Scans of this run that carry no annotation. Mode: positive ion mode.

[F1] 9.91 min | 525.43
83.05 8%; 187.04 6%; 383.28 4%; 383.33 4%; 385.97 5%; 393.28 5%; 477.07 5%; 480.11 5%; 480.97 5%; 507.42 57%; 508.42 24%; 509.40 16%; 510.38 6%; 525.43 100%

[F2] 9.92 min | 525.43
180.07 5%; 255.88 5%; 271.13 9%; 272.12 6%; 439.33 9%; 446.06 4%; 453.32 7%; 480.13 4%; 507.41 33%; 508.41 9%; 508.43 9%; 509.42 13%; 510.41 5%; 525.43 100%

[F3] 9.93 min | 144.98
121.97 100%; 123.96 6%; 131.96 14%; 144.98 53%

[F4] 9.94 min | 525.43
139.92 8%; 171.00 5%; 219.02 5%; 239.11 5%; 271.14 9%; 295.01 5%; 367.82 5%; 411.95 8%; 423.31 9%; 439.32 10%; 507.42 51%; 508.43 24%; 509.40 24%; 525.43 100%

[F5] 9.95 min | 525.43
137.01 5%; 171.04 7%; 202.04 5%; 248.07 5%; 271.13 11%; 326.88 5%; 341.90 5%; 419.44 5%; 423.79 5%; 462.79 5%; 507.41 38%; 508.42 14%; 509.41 10%; 525.43 100%

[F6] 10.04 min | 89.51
78.00 10%; 87.00 100%

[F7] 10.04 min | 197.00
113.96 6%; 114.94 7%; 130.99 6%; 132.96 44%; 139.97 8%; 150.97 24%; 155.97 60%; 157.97 12%; 167.97 7%; 173.95 7%; 173.99 100%; 174.98 15%; 176.98 7%; 197.16 8%

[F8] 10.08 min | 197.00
113.06 6%; 127.93 8%; 132.96 21%; 140.95 5%; 142.96 9%; 150.97 11%; 155.97 43%; 164.08 5%; 172.98 5%; 173.99 100%; 174.99 10%; 175.95 7%; 192.00 7%; 192.48 5%

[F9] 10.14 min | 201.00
115.98 8%; 117.92 6%; 129.96 8%; 130.96 5%; 133.99 9%; 147.97 7%; 159.93 9%; 159.97 51%; 165.98 6%; 177.98 100%; 195.96 7%; 195.99 14%; 200.95 5%; 200.98 10%

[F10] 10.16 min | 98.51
86.01 5%; 86.51 3%; 87.00 47%; 89.51 4%; 90.95 5%; 95.01 5%; 96.01 55%; 96.51 4%; 97.01 4%; 98.51 100%

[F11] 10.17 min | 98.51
78.00 2%; 79.00 2%; 87.00 47%; 87.50 5%; 89.51 5%; 90.01 2%; 94.77 2%; 95.01 5%; 95.51 4%; 96.01 46%; 96.51 9%; 96.53 2%; 98.51 100%; 98.71 2%

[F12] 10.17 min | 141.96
90.95 39%; 97.97 21%; 108.96 11%; 113.96 43%; 115.96 10%; 117.95 11%; 121.97 100%; 125.96 9%; 130.02 9%; 130.97 21%; 131.98 39%; 132.96 11%; 135.97 10%; 141.96 25%

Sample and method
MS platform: maXis 4G
Run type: blank
Study: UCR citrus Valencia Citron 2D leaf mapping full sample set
